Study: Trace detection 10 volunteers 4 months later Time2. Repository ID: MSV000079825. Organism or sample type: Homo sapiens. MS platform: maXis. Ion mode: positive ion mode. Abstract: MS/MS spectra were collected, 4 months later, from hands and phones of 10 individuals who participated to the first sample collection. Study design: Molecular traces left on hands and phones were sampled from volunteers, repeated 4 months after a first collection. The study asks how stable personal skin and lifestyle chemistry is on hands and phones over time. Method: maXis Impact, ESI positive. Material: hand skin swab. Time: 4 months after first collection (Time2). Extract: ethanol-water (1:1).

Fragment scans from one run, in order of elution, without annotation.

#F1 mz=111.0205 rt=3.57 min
79.018	100%
87.006	56%
88.007	42%
88.022	43%
91.026	39%
96.984	37%
97.029	41%
99.011	46%
100.008	28%
100.036	29%
100.956	47%
104.016	20%
105.015	43%
106.035	36%

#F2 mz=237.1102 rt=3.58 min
105.068	6%
133.092	6%
167.064	6%
193.136	6%
195.101	7%
213.037	6%
217.981	6%
220.037	5%
220.102	7%
222.043	7%
226.109	7%
228.113	6%
233.896	6%
237.110	100%

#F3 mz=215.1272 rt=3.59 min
95.098	43%
97.103	40%
99.978	36%
113.094	39%
118.896	43%
123.080	100%
128.989	45%
133.037	40%
151.078	40%
152.090	48%
155.105	86%
169.091	43%
184.076	49%
197.117	74%

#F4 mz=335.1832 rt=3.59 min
157.107	21%
167.074	24%
179.042	22%
189.130	21%
209.125	21%
218.884	25%
218.975	22%
267.013	22%
268.064	25%
297.073	21%
297.149	24%
312.974	24%
333.198	35%
335.184	100%

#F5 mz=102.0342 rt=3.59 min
79.017	76%
79.105	3%
80.932	3%
82.017	11%
88.023	100%
91.023	18%
97.030	33%
100.033	16%

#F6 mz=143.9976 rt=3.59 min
84.959	100%
97.103	43%
102.971	40%
104.009	52%
109.100	49%
116.968	12%
122.019	76%
125.092	43%
125.990	55%
133.057	57%
137.100	16%
139.986	40%
143.997	46%

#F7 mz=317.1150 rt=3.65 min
87.048	30%
107.049	100%
149.059	24%
150.066	29%
158.994	27%
185.040	25%
186.050	23%
203.798	23%
219.012	30%
231.023	23%
260.095	43%
291.042	50%
306.139	23%
317.118	87%

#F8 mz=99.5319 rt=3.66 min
79.038	75%
88.007	74%
88.024	100%
88.090	16%

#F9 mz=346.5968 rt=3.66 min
80.027	63%
123.086	66%
138.060	68%
163.067	68%
202.018	78%
211.093	68%
215.184	66%
241.061	64%
255.068	85%
287.089	64%
293.204	63%
307.000	77%
307.112	64%
326.086	100%

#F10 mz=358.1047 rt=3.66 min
124.111	22%
142.988	20%
161.062	32%
167.002	20%
219.020	23%
287.090	69%
288.097	42%
316.109	55%
316.224	29%
317.085	22%
326.082	49%
335.091	100%
337.075	22%
343.042	18%

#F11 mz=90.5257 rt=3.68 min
79.018	81%
88.024	100%

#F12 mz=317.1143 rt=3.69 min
145.081	25%
158.997	22%
159.016	22%
159.999	21%
185.041	44%
231.013	22%
251.097	26%
279.038	22%
284.134	28%
284.175	23%
287.084	21%
289.196	23%
297.111	26%
317.114	100%

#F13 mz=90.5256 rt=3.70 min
79.019	78%
87.008	36%
88.021	100%
88.112	21%

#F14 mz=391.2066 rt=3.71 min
80.053	31%
118.071	28%
171.101	29%
227.129	35%
233.121	34%
248.136	34%
260.121	36%
274.136	38%
294.086	29%
373.134	28%
373.175	48%
389.194	28%
389.255	82%
391.209	100%

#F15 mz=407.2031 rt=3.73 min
157.097	13%
166.093	17%
217.027	14%
253.146	15%
263.157	17%
291.152	14%
294.131	14%
308.103	14%
312.088	14%
349.200	15%
389.198	19%
405.183	16%
405.232	18%
407.207	100%

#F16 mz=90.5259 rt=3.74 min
79.018	85%
79.998	10%
88.005	18%
88.023	100%
88.091	4%

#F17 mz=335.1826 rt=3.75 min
121.028	12%
159.079	13%
165.089	16%
167.018	14%
167.074	15%
180.139	14%
224.031	15%
288.127	12%
289.108	14%
289.145	13%
313.034	12%
333.147	13%
333.167	15%
335.182	100%

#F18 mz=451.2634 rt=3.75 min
82.028	35%
89.062	51%
189.062	39%
207.058	37%
210.091	35%
243.086	37%
267.081	39%
273.168	37%
350.681	44%
387.694	45%
393.247	45%
431.208	36%
449.250	42%
451.266	100%

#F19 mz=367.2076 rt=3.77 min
85.064	39%
123.044	57%
166.101	39%
167.069	37%
181.051	75%
211.122	35%
285.105	34%
307.139	39%
318.171	34%
348.104	47%
365.136	72%
365.210	67%
365.226	52%
367.210	100%

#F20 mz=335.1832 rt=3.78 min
123.079	11%
163.080	13%
170.108	13%
174.071	14%
226.984	12%
284.067	13%
284.168	17%
289.128	13%
317.175	14%
326.090	14%
333.165	12%
333.194	18%
333.656	13%
335.183	100%

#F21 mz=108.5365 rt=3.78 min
96.012	100%
98.015	67%

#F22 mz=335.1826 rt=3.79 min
85.066	11%
167.077	10%
173.064	12%
176.043	12%
181.099	11%
208.128	10%
248.132	11%
267.706	13%
287.142	11%
296.128	10%
301.108	10%
302.086	10%
317.156	10%
335.183	100%

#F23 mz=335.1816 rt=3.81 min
99.049	9%
119.999	9%
167.076	18%
184.125	8%
191.034	8%
209.079	8%
237.100	8%
262.118	9%
265.076	11%
273.106	9%
273.139	10%
275.043	8%
307.122	8%
335.185	100%

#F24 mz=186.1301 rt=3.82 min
99.972	20%
109.104	26%
110.075	28%
117.967	22%
127.093	22%
138.974	22%
145.101	49%
145.926	19%
146.056	20%
161.969	22%
163.112	100%
177.059	23%
181.123	25%
186.133	52%

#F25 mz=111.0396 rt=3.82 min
79.015	76%
87.004	88%
88.006	78%
88.024	100%
89.000	63%
91.024	83%
96.012	96%
97.035	84%
98.008	75%
98.962	96%
99.013	89%
100.014	83%
102.947	64%
109.020	93%

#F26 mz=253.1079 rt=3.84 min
80.082	10%
97.994	10%
125.107	20%
137.054	15%
153.019	14%
159.162	10%
170.048	25%
172.043	15%
177.098	15%
178.107	10%
180.125	9%
189.165	10%
195.100	19%
253.110	100%

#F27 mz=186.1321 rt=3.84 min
99.043	23%
99.084	22%
99.998	23%
101.964	20%
117.072	19%
133.099	21%
144.000	50%
145.009	21%
145.109	56%
161.970	26%
162.067	26%
163.115	100%
163.960	22%
179.992	25%

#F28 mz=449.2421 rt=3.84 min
137.101	59%
167.075	61%
187.102	62%
209.086	59%
237.103	88%
245.136	82%
249.147	56%
273.148	57%
279.168	54%
339.186	56%
355.960	64%
431.216	100%
447.237	58%
449.248	71%

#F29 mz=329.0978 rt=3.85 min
93.067	53%
95.088	57%
107.085	69%
123.077	50%
209.125	100%
249.115	50%
254.055	50%
274.097	50%
281.163	60%
291.158	50%
298.086	70%
299.057	59%
313.157	53%
329.099	86%

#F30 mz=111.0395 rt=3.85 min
79.018	60%
87.002	47%
88.003	49%
97.025	47%
99.013	57%
100.012	46%
100.032	100%
100.869	16%
102.036	39%
106.014	48%
109.042	65%
111.036	6%

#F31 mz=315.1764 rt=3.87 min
107.046	21%
112.108	23%
127.072	25%
133.067	36%
147.116	27%
168.113	23%
179.088	27%
190.125	26%
237.088	28%
259.050	20%
271.021	24%
273.122	24%
292.679	22%
315.177	100%

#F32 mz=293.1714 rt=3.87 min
99.043	25%
113.020	30%
128.043	24%
145.048	43%
146.052	41%
161.131	30%
183.078	24%
206.097	33%
218.999	26%
224.040	26%
253.114	25%
258.023	28%
285.105	27%
293.175	100%

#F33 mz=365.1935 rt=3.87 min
121.100	25%
127.108	27%
136.077	24%
181.054	41%
184.106	23%
251.126	25%
255.071	32%
276.091	24%
284.071	22%
302.055	23%
334.209	24%
363.170	46%
363.217	30%
365.191	100%

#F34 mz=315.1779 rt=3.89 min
123.040	38%
147.031	38%
165.086	28%
169.004	32%
190.084	35%
203.068	29%
217.018	32%
225.025	31%
226.116	31%
245.160	28%
251.085	41%
286.154	35%
297.201	34%
315.180	100%

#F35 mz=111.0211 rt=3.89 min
79.019	72%
88.021	33%
89.002	34%
96.006	40%
97.029	100%
97.952	23%
99.012	32%
99.904	8%
100.014	32%
100.032	41%
102.014	24%
102.032	34%
109.019	33%
111.019	30%

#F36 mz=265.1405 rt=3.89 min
125.061	77%
153.090	82%
165.012	99%
169.079	97%
175.005	76%
179.088	97%
181.046	77%
185.060	77%
205.093	80%
215.076	100%
223.050	90%
229.109	83%
234.143	73%
259.133	90%

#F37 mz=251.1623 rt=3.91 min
109.104	10%
138.074	11%
151.116	10%
154.989	13%
167.069	11%
177.098	13%
181.056	11%
201.088	13%
202.029	13%
230.000	11%
233.152	12%
241.138	11%
245.958	12%
251.161	100%

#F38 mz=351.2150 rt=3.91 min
155.068	27%
161.003	22%
177.093	25%
222.123	23%
239.119	25%
251.127	29%
271.103	23%
287.070	24%
290.076	23%
305.095	25%
323.093	22%
330.160	24%
349.200	63%
351.216	100%

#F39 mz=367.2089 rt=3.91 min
147.089	52%
160.087	66%
167.113	54%
173.056	44%
211.070	84%
232.049	51%
267.161	65%
269.131	55%
319.159	49%
349.188	67%
365.097	51%
365.141	52%
365.197	75%
367.208	100%

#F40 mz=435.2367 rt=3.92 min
125.061	30%
138.072	32%
171.088	28%
209.079	55%
219.055	27%
223.127	29%
235.091	27%
271.188	28%
273.073	28%
371.210	27%
419.272	38%
419.718	28%
433.255	43%
435.236	100%

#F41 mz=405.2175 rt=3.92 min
99.045	60%
175.149	67%
175.787	60%
182.091	58%
207.064	65%
207.101	59%
277.143	67%
290.124	59%
328.074	64%
358.668	67%
369.186	62%
385.227	100%
387.201	93%
405.223	91%

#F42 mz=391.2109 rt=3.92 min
121.070	20%
149.017	21%
157.086	22%
173.077	20%
177.051	20%
214.115	22%
217.140	53%
235.093	20%
266.171	22%
301.147	22%
314.141	20%
322.106	22%
389.194	25%
391.207	100%

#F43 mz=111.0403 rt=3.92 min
83.995	53%
88.004	43%
88.022	100%
90.005	33%
92.000	37%
97.029	83%
100.010	88%
101.011	53%
101.061	43%
107.015	40%
109.020	74%

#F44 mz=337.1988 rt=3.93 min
111.080	11%
165.058	10%
168.076	10%
223.064	10%
224.091	11%
235.131	12%
238.107	10%
276.756	12%
319.209	11%
324.128	11%
327.674	10%
335.184	38%
335.221	12%
337.198	100%

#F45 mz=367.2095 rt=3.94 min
123.054	40%
144.059	40%
193.075	47%
225.039	38%
259.028	39%
282.898	37%
299.084	41%
306.219	40%
308.096	52%
341.235	40%
365.198	56%
365.224	52%
365.238	38%
367.205	100%

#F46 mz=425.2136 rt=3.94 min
124.988	21%
149.048	24%
185.101	22%
213.046	24%
214.070	21%
223.112	21%
266.148	21%
269.007	22%
315.122	21%
323.150	24%
327.195	26%
423.166	22%
423.232	65%
425.215	100%

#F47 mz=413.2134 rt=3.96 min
99.044	13%
209.065	13%
218.063	15%
218.213	14%
295.156	15%
299.046	15%
299.191	18%
302.110	14%
350.134	13%
393.267	20%
411.223	19%
411.243	18%
411.249	17%
413.215	100%

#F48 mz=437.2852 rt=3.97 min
123.044	37%
144.076	33%
157.057	30%
173.072	32%
199.098	35%
229.145	32%
237.113	33%
239.164	42%
241.045	34%
245.151	31%
320.690	36%
408.126	32%
435.253	83%
437.289	100%

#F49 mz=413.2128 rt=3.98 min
163.040	15%
168.102	14%
181.083	15%
186.115	13%
223.097	15%
225.114	13%
231.044	13%
231.180	13%
292.682	13%
339.095	15%
345.424	13%
349.233	13%
411.206	15%
413.215	100%

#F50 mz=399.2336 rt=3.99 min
123.033	32%
142.097	29%
143.057	32%
163.040	36%
222.099	27%
239.100	29%
340.148	31%
348.081	30%
358.051	28%
375.113	35%
377.143	31%
397.211	43%
397.347	30%
399.231	100%

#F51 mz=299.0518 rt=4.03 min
153.090	32%
158.981	23%
159.067	27%
160.974	38%
162.973	29%
237.116	24%
239.075	31%
255.033	25%
257.237	23%
263.202	40%
286.057	50%
297.056	31%
297.165	31%
299.053	100%

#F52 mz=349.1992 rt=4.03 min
90.978	32%
113.056	34%
125.093	43%
132.058	36%
242.088	43%
279.122	31%
286.330	34%
289.105	31%
292.138	36%
311.111	34%
320.170	36%
335.221	34%
347.143	34%
349.198	100%

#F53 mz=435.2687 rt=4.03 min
89.064	8%
89.973	8%
97.066	8%
183.101	8%
238.122	8%
321.118	8%
352.081	8%
377.182	8%
378.238	7%
403.084	8%
405.144	9%
433.223	11%
433.239	9%
435.274	100%

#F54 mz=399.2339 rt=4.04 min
170.168	32%
177.093	25%
191.073	27%
227.131	31%
241.973	26%
246.112	28%
247.171	25%
255.138	29%
311.101	28%
321.089	27%
348.720	32%
354.658	28%
373.100	25%
399.235	100%

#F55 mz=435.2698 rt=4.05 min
181.047	14%
183.116	13%
193.068	14%
199.961	13%
212.959	14%
335.184	17%
350.119	14%
370.192	13%
381.275	15%
393.034	13%
417.261	22%
433.221	31%
433.259	19%
435.271	100%

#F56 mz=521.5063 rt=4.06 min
144.078	23%
171.111	23%
178.117	27%
236.173	24%
257.122	24%
405.216	24%
408.255	24%
424.142	28%
498.492	46%
507.138	25%
507.495	28%
518.477	33%
519.243	29%
519.294	100%

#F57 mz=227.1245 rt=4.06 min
83.050	36%
127.111	37%
128.987	35%
142.991	32%
143.960	73%
143.994	45%
165.094	38%
184.981	38%
191.144	39%
208.108	47%
209.158	100%
212.077	38%
216.090	34%
227.127	65%

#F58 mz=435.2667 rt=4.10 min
147.051	18%
177.093	17%
215.120	18%
227.146	17%
232.131	20%
255.990	17%
298.100	20%
329.196	17%
332.236	19%
406.816	17%
413.831	19%
418.264	20%
433.237	38%
435.265	100%

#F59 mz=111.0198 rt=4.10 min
79.018	48%
87.006	49%
88.010	73%
88.023	100%
89.020	13%
97.009	36%
97.031	45%
98.006	60%
98.966	42%
99.013	53%
100.008	30%
108.938	21%
109.015	59%
109.098	11%

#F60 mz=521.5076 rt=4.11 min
117.065	80%
191.076	75%
219.028	75%
237.094	71%
277.120	66%
283.152	100%
335.083	72%
351.151	74%
403.201	65%
447.670	67%
474.146	65%
475.291	81%
489.501	66%
519.289	99%
